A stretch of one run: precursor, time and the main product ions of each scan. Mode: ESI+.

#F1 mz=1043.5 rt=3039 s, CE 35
n | M/Z | RelativeIntensity
:-: | :-: | :-:
1 | 1026.6 | 218
2 | 1025.7 | 1000
3 | 1025.0 | 230
4 | 1009.8 | 42
5 | 1008.6 | 73
6 | 1007.4 | 82
7 | 914.6 | 304
8 | 785.5 | 395
9 | 768.5 | 67
10 | 767.5 | 63
11 | 738.4 | 39
12 | 657.5 | 35
13 | 482.2 | 49
14 | 369.1 | 104

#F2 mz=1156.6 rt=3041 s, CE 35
n | M/Z | RelativeIntensity
:-: | :-: | :-:
1 | 1139.7 | 721
2 | 1138.5 | 634
3 | 1137.5 | 231
4 | 1135.4 | 88
5 | 1134.4 | 107
6 | 1121.7 | 103
7 | 1120.7 | 138
8 | 1112.6 | 94
9 | 914.6 | 1000
10 | 914.0 | 100
11 | 896.5 | 127
12 | 851.4 | 85
13 | 785.5 | 644
14 | 767.5 | 119

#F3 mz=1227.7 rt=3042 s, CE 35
n | M/Z | RelativeIntensity
:-: | :-: | :-:
1 | 1210.8 | 893
2 | 1209.7 | 717
3 | 1208.8 | 379
4 | 1197.6 | 196
5 | 1195.9 | 157
6 | 1192.7 | 188
7 | 1167.5 | 131
8 | 1132.0 | 374
9 | 940.6 | 143
10 | 914.6 | 1000
11 | 896.5 | 222
12 | 785.5 | 921
13 | 768.5 | 188
14 | 767.6 | 183

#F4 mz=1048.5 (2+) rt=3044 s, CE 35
n | M/Z | RelativeIntensity
:-: | :-: | :-:
1 | 1836.7 | 252
2 | 1673.7 | 434
3 | 1408.7 | 351
4 | 1296.8 | 296
5 | 1295.7 | 1000
6 | 1166.6 | 673
7 | 1079.7 | 204
8 | 1031.4 | 212
9 | 1030.5 | 375
10 | 966.5 | 726
11 | 930.4 | 280
12 | 865.4 | 221
13 | 801.3 | 357
14 | 423.3 | 222

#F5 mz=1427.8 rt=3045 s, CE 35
n | M/Z | RelativeIntensity
:-: | :-: | :-:
1 | 1410.8 | 613
2 | 1409.9 | 1000
3 | 1409.2 | 528
4 | 1405.0 | 139
5 | 1397.5 | 269
6 | 1392.8 | 262
7 | 1391.4 | 114
8 | 1367.8 | 165
9 | 1235.5 | 140
10 | 1227.9 | 129
11 | 914.6 | 588
12 | 785.6 | 343
13 | 768.5 | 116
14 | 753.3 | 112

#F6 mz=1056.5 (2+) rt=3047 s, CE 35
n | M/Z | RelativeIntensity
:-: | :-: | :-:
1 | 1689.6 | 308
2 | 1536.7 | 207
3 | 1408.7 | 381
4 | 1296.7 | 355
5 | 1295.7 | 1000
6 | 1167.6 | 241
7 | 1166.6 | 785
8 | 1146.4 | 203
9 | 1038.9 | 240
10 | 966.5 | 688
11 | 946.3 | 319
12 | 865.5 | 189
13 | 817.4 | 321
14 | 494.3 | 171

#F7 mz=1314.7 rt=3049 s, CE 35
n | M/Z | RelativeIntensity
:-: | :-: | :-:
1 | 1297.7 | 1000
2 | 1296.7 | 1000
3 | 1295.9 | 196
4 | 1284.8 | 361
5 | 1279.8 | 167
6 | 1270.6 | 182
7 | 1254.6 | 136
8 | 1156.8 | 113
9 | 1140.7 | 128
10 | 914.6 | 901
11 | 785.5 | 763
12 | 768.6 | 158
13 | 767.7 | 126
14 | 753.5 | 139

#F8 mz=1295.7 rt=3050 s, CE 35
n | M/Z | RelativeIntensity
:-: | :-: | :-:
1 | 1277.6 | 1000
2 | 1276.7 | 126
3 | 1166.4 | 66
4 | 1131.5 | 83
5 | 1036.4 | 87
6 | 1018.5 | 105
7 | 1002.6 | 55
8 | 1000.2 | 59
9 | 855.4 | 132
10 | 784.4 | 74
11 | 726.2 | 99
12 | 689.2 | 61
13 | 655.2 | 90
14 | 542.3 | 73

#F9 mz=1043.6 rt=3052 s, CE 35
n | M/Z | RelativeIntensity
:-: | :-: | :-:
1 | 1026.6 | 260
2 | 1025.6 | 1000
3 | 1024.7 | 191
4 | 1008.5 | 69
5 | 1007.3 | 126
6 | 914.6 | 330
7 | 828.6 | 38
8 | 785.6 | 391
9 | 768.5 | 73
10 | 767.4 | 52
11 | 657.4 | 36
12 | 610.3 | 35
13 | 482.4 | 33
14 | 369.3 | 85

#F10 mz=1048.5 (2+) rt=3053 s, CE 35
n | M/Z | RelativeIntensity
:-: | :-: | :-:
1 | 1836.7 | 457
2 | 1673.9 | 275
3 | 1673.2 | 219
4 | 1602.7 | 278
5 | 1408.7 | 281
6 | 1295.8 | 710
7 | 1166.7 | 703
8 | 1031.4 | 220
9 | 1030.6 | 673
10 | 1029.7 | 1000
11 | 1017.6 | 257
12 | 966.5 | 530
13 | 930.5 | 288
14 | 801.5 | 330

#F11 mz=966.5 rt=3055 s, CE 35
n | M/Z | RelativeIntensity
:-: | :-: | :-:
1 | 948.5 | 1000
2 | 947.6 | 610
3 | 946.5 | 420
4 | 930.1 | 387
5 | 922.6 | 390
6 | 851.7 | 367
7 | 802.4 | 481
8 | 720.4 | 293
9 | 707.3 | 392
10 | 689.4 | 745
11 | 662.2 | 354
12 | 607.3 | 481
13 | 526.2 | 369
14 | 494.3 | 277

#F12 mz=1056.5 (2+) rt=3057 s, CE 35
n | M/Z | RelativeIntensity
:-: | :-: | :-:
1 | 1852.8 | 206
2 | 1689.7 | 295
3 | 1618.7 | 197
4 | 1536.8 | 180
5 | 1408.7 | 260
6 | 1296.7 | 288
7 | 1295.7 | 1000
8 | 1167.7 | 189
9 | 1166.6 | 712
10 | 1146.6 | 205
11 | 966.6 | 527
12 | 946.5 | 285
13 | 865.4 | 198
14 | 817.3 | 345

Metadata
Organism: Homo sapiens
Acquired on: Thermo LTQ XL
Preparation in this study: Sweat pooled, frozen, lyophilized; SDS-PAGE in 2 gels (175 ug peptides or 2 ug protein), slices excised, in-gel digested, reversed-phase nanoLC-MS/MS (Easy-Spray PepMap) on LTQ XL.
Sample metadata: treatment: exercise on treadmill; fraction: gel slice 2; material: sweat; method: gel loaded with 175ug_Peptide; chromatography: Reversed phase; Easy-Spray PepMap 50µm x 150µm, 100Å, 2µm
Title: The in-gel proteomic characterization of exercise-induced sweat - (part III)
Repository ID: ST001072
